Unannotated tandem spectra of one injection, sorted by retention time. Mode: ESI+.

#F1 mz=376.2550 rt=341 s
strong (>30%): 145.076 119.057 159.093
medium (5-30%): 117.041 131.059 146.078 86.027 120.061 160.097 133.073

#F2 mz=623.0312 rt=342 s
strong (>30%): 540.003 623.031 477.985 558.015
medium (5-30%): 475.989 393.963 455.983 331.944 415.968 413.971

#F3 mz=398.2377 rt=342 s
strong (>30%): 398.237
medium (5-30%): 283.250
weak (<5%): 311.282 102.024

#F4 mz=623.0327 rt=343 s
strong (>30%): 540.004 623.032 477.985 558.014
medium (5-30%): 393.963 475.989 455.982 413.971 415.965 331.944

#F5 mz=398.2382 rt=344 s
strong (>30%): 398.237
weak (<5%): 283.252

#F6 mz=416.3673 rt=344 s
strong (>30%): 311.282 132.075
medium (5-30%): 312.287 416.367 114.062 150.088 88.043
weak (<5%): 133.078 283.248 251.027

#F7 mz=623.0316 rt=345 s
strong (>30%): 540.004 623.032 477.984 558.016
medium (5-30%): 393.964 475.989 455.983 415.966 413.971 331.943

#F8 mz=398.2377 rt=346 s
strong (>30%): 398.238
medium (5-30%): 283.251 297.268

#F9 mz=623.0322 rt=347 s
strong (>30%): 540.004 623.031 477.985 558.015
medium (5-30%): 475.989 393.963 455.982 413.970 331.943 415.966

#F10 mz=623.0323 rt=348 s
strong (>30%): 540.004 623.032 477.984 558.014
medium (5-30%): 393.964 475.990 455.983 413.970 415.965 331.944

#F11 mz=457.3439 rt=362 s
strong (>30%): 457.345
weak (<5%): 389.119

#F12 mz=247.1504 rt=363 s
strong (>30%): 124.059 148.063
medium (5-30%): 120.052 125.063 165.091 154.048 103.024 107.032 65.998

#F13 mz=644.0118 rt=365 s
strong (>30%): 283.249 311.284
medium (5-30%): 284.254 255.218 641.410 640.578 256.219 644.012 640.404 641.595

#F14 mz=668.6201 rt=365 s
strong (>30%): 283.250 311.283
medium (5-30%): 284.252 312.286 668.620
weak (<5%): 309.257 137.068

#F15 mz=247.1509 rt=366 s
strong (>30%): 124.060 148.061
medium (5-30%): 120.053 98.030 125.062 154.049 165.089 83.026 107.032 153.041

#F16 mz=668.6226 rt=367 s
strong (>30%): 311.283 283.250
medium (5-30%): 668.621 284.253 312.286 309.272
weak (<5%): 285.257 181.059

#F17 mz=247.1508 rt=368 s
strong (>30%): 124.059
medium (5-30%): 120.053 148.063 165.090 154.049 98.028 107.030 125.060
weak (<5%): 70.030

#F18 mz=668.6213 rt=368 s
strong (>30%): 311.283 283.250 668.618
medium (5-30%): 284.254 312.285
weak (<5%): 309.266 666.598

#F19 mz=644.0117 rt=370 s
strong (>30%): 283.250 641.406 311.284 642.410 255.216
medium (5-30%): 284.253 256.220 285.252 312.293 640.588

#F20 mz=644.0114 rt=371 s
strong (>30%): 283.250 641.409 642.412
medium (5-30%): 311.281 284.254 255.216 640.596 312.287 641.588 644.017

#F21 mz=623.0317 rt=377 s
strong (>30%): 540.004 623.032 477.985 558.015
medium (5-30%): 393.964 475.990 455.983 413.971 331.944 415.965

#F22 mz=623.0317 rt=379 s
strong (>30%): 540.003 623.030 477.985 558.014
medium (5-30%): 475.989 393.964 455.982 415.965 413.970 331.944

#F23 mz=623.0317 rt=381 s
strong (>30%): 540.003 623.032 477.984 558.014
medium (5-30%): 393.962 475.988 455.981 413.969 415.965 331.943

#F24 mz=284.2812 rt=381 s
strong (>30%): 284.281
medium (5-30%): 102.060 95.055 88.044

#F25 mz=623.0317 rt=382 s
strong (>30%): 540.004 623.032 477.985 558.016
medium (5-30%): 475.989 393.963 455.984 413.970 415.966 331.944

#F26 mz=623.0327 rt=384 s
strong (>30%): 540.004 623.032 477.985 558.015
medium (5-30%): 475.989 393.963 455.983 413.970 331.944 415.966

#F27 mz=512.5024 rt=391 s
strong (>30%): 283.249 256.247 512.500
medium (5-30%): 257.252 284.252 228.214 274.259 184.867 311.277 510.280

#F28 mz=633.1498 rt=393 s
strong (>30%): 633.150
weak (<5%): 356.060 357.054 225.043 630.479 227.018 569.454 286.993

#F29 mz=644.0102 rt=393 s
strong (>30%): 283.250
medium (5-30%): 284.254 255.216 311.282 640.586 641.590 256.217 312.285 285.256
weak (<5%): 184.873

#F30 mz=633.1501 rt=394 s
strong (>30%): 633.148
medium (5-30%): 357.061 631.450
weak (<5%): 184.868 356.061 299.054 329.232 631.372 223.046 224.047

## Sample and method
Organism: Propionibacterium sp.
Instrument: impact HD
Material: culture extract of skin isolate
Setting: human skin isolate
Medium: TSB
Extract: SPE HLB, 100% MeOH elution
Study: Human Skin Microbiome Isolates
MassIVE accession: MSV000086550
